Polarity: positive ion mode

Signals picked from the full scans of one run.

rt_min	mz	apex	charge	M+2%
0.06	130.969	4.2e1	-	-
0.14	102.093	1.8e1	-	-
0.16	128.957	4.1e1	-	-
0.16	158.007	1.5e1	-	-
0.19	186.972	1.8e1	-	-
0.25	118.944	1.9e1	-	-
0.27	145.932	2.4e1	-	-
0.27	143.963	2.1e1	-	-
0.29	117.940	3.0e1	-	-
0.34	135.946	1.4e1	-	-
0.37	145.936	2.3e1	-	-
0.38	186.964	2.3e1	-	-
0.38	102.093	1.9e1	-	-
0.41	139.967	1.3e1	-	-
0.43	128.956	3.6e1	-	-
0.46	145.940	3.0e1	-	-
0.47	135.950	1.4e1	-	-
0.48	135.945	1.6e1	-	-
0.53	155.003	1.3e1	-	-
0.55	130.970	3.2e1	-	-
0.55	186.964	2.0e1	-	-
0.56	158.968	7.2e1	-	-
0.59	145.935	2.2e1	-	-
0.65	158.965	6.7e1	-	-
0.68	146.169	5.1e1	-	-
0.70	614.890	6.3e1	-	-
0.70	105.006	4.3e1	-	-
0.70	583.902	4.2e1	-	-
0.70	785.829	4.1e1	-	-
0.70	123.045	3.5e1	-	-
0.70	116.990	3.5e1	-	-
0.70	233.936	2.4e1	-	-
0.70	884.827	2.1e1	-	-
0.70	101.030	1.3e1	-	-
0.71	556.875	6.9e1	-	-
0.71	610.903	6.1e1	-	-
0.71	451.916	5.3e1	-	-
0.71	483.871	5.2e1	-	-
0.71	754.875	5.1e1	-	-
0.71	450.907	5.0e1	-	-
0.71	784.831	5.0e1	-	-
0.71	786.827	4.5e1	-	-
0.71	298.947	3.9e1	-	-
0.71	758.843	3.9e1	-	-
0.71	127.030	3.8e1	-	-
0.71	582.915	2.9e1	-	-
0.71	725.875	2.5e1	-	-
0.71	484.853	2.4e1	-	-
0.71	897.814	2.2e1	-	-
0.71	369.887	2.1e1	-	-
0.71	872.803	2.0e1	-	-
0.71	709.815	1.8e1	-	-
0.71	538.898	1.5e1	-	-
0.71	637.834	1.5e1	-	-
0.72	555.875	7.3e1	-	-
0.72	674.829	6.7e1	-	-
0.72	244.880	6.6e1	-	-
0.72	256.950	6.6e1	-	-
0.72	611.899	6.3e1	-	-
0.72	557.866	6.2e1	-	-
0.72	498.917	5.3e1	-	-
0.72	327.904	5.0e1	-	-
0.72	110.267	4.9e1	-	-
0.72	170.072	4.7e1	-	-
0.72	115.995	4.4e1	-	-
0.72	870.844	3.3e1	-	-
0.72	814.805	3.1e1	-	-
0.72	131.043	2.4e1	-	-
0.72	783.828	2.1e1	-	-
0.73	755.861	5.2e1	-	-
0.73	263.940	5.1e1	-	-
0.73	285.904	3.1e1	-	-
0.73	153.037	2.7e1	-	-
0.73	899.826	2.7e1	-	-
0.73	145.944	2.5e1	-	-
0.73	113.971	2.0e1	-	-
0.74	525.916	7.2e1	-	-
0.74	100.029	5.2e1	-	-
0.74	117.950	4.4e1	-	-
0.74	301.911	4.1e1	-	-
0.74	133.004	3.6e1	-	-
0.79	1020.535	7.2e1	-	-
0.80	1161.453	4.1e1	-	-
0.80	1067.510	4.0e1	-	-
0.85	348.787	6.2e1	-	-
0.85	120.069	6.1e1	-	-
0.85	149.070	6.1e1	-	-
0.85	300.069	4.2e1	-	-
0.85	388.912	3.4e1	-	-
0.88	176.895	2.7e1	-	-
0.89	203.057	6.6e1	-	-
0.89	513.131	5.8e1	-	-
0.89	304.161	2.3e1	-	-
0.92	462.201	5.4e1	-	-
0.92	448.181	5.4e1	-	-
0.92	115.042	4.0e1	-	-
0.92	189.044	3.7e1	-	-
0.92	1349.465	2.7e1	-	-
0.93	337.101	5.1e1	-	-
0.93	690.204	4.6e1	-	-
0.93	204.093	3.9e1	-	-
0.94	649.209	6.8e1	-	-
0.94	381.556	6.3e1	-	-
0.94	645.187	4.8e1	-	-
0.94	576.113	3.8e1	-	-
0.94	867.795	3.6e1	-	-
0.95	673.185	7.2e1	-	-
0.95	229.160	6.9e1	-	-
0.95	739.174	6.3e1	-	-
0.95	396.048	5.0e1	-	-
0.95	134.051	5.0e1	-	-
0.95	1140.263	3.4e1	1	-
0.96	776.132	4.4e1	-	-
0.96	1201.263	4.3e1	-	-
0.96	293.068	4.2e1	-	-
0.96	553.069	3.9e1	-	-
0.96	157.015	3.0e1	-	-
0.96	106.050	2.3e1	-	-
0.97	169.017	6.1e1	-	-
0.97	499.124	3.8e1	-	-
0.98	244.997	6.5e1	-	-
0.98	565.072	3.6e1	-	-
0.98	625.087	3.5e1	1	-
0.98	871.103	1.4e1	-	-
0.99	607.105	6.3e1	-	-
0.99	455.022	3.7e1	-	-
0.99	143.034	2.4e1	-	-
1.00	222.949	4.0e1	-	-
1.00	215.026	1.3e1	-	-
1.01	174.894	3.7e1	-	-
1.01	210.949	3.0e1	-	-
1.01	511.125	2.6e1	-	-
1.01	501.048	4.1e1	-	-
1.01	995.086	1.7e1	-	-
1.02	133.063	7.2e1	-	-
1.02	184.079	2.2e1	-	-
1.03	175.125	2.2e1	-	-
1.03	433.036	2.1e1	-	-
1.03	385.101	1.4e1	-	-
1.04	707.253	2.3e1	-	-
1.04	775.152	1.4e1	-	-
1.05	366.125	5.1e1	-	-
1.05	276.001	4.2e1	-	-
1.05	537.099	1.3e1	-	-
1.06	396.048	4.5e1	-	-
1.07	495.033	3.0e1	-	-
1.07	105.115	1.7e1	-	-
1.08	210.944	2.6e1	-	-
1.09	306.012	1.6e1	-	-
1.11	113.968	1.2e1	-	-
1.12	102.057	1.8e1	-	-
1.13	463.065	1.5e1	-	-
1.14	322.982	2.6e1	-	-
1.15	205.959	2.1e1	-	-
1.16	277.978	4.9e1	-	-
1.17	165.059	3.4e1	-	-
1.17	115.040	2.2e1	-	-
1.18	113.968	1.3e1	-	-
1.19	366.121	1.9e1	-	-
1.19	128.956	1.2e1	-	-
1.21	397.054	1.5e1	-	-
1.22	133.066	3.2e1	-	-
1.22	145.054	1.6e1	-	-
1.22	102.054	1.3e1	-	-
1.22	721.096	1.2e1	-	-
1.23	543.140	5.6e1	-	-
1.23	247.045	5.4e1	-	-
1.23	314.088	1.7e1	-	-
1.23	130.971	1.3e1	-	-
1.23	363.004	3.9e1	-	-
1.23	396.049	3.2e1	-	-
1.23	589.086	2.4e1	-	-
1.24	230.997	3.3e1	-	-
1.27	175.024	1.2e1	-	-
1.29	276.002	5.3e1	-	-
1.29	511.123	1.4e1	-	-
1.29	514.129	4.2e1	-	-
1.30	141.963	2.3e1	-	-
1.31	460.216	4.8e1	-	-
1.31	101.029	2.2e1	-	-
1.31	589.079	1.8e1	-	-
1.31	143.034	1.7e1	-	-
1.32	152.061	6.2e1	-	-
1.32	744.119	3.0e1	-	-
1.33	217.134	7.1e1	-	-
1.33	136.066	6.3e1	-	-
1.33	338.113	3.0e1	-	-
1.33	112.053	2.8e1	-	-
1.34	308.098	6.0e1	-	-
1.34	157.022	3.9e1	-	-
1.34	127.041	2.7e1	-	-
1.35	185.016	5.3e1	-	-
1.35	139.007	4.7e1	-	-
1.38	277.040	6.8e1	-	-
1.38	263.026	5.9e1	-	-
1.38	128.954	1.5e1	-	-
1.39	231.000	3.1e1	-	-
1.40	152.054	1.5e1	-	-
1.41	104.055	4.1e1	-	-
1.41	269.975	1.7e1	-	-
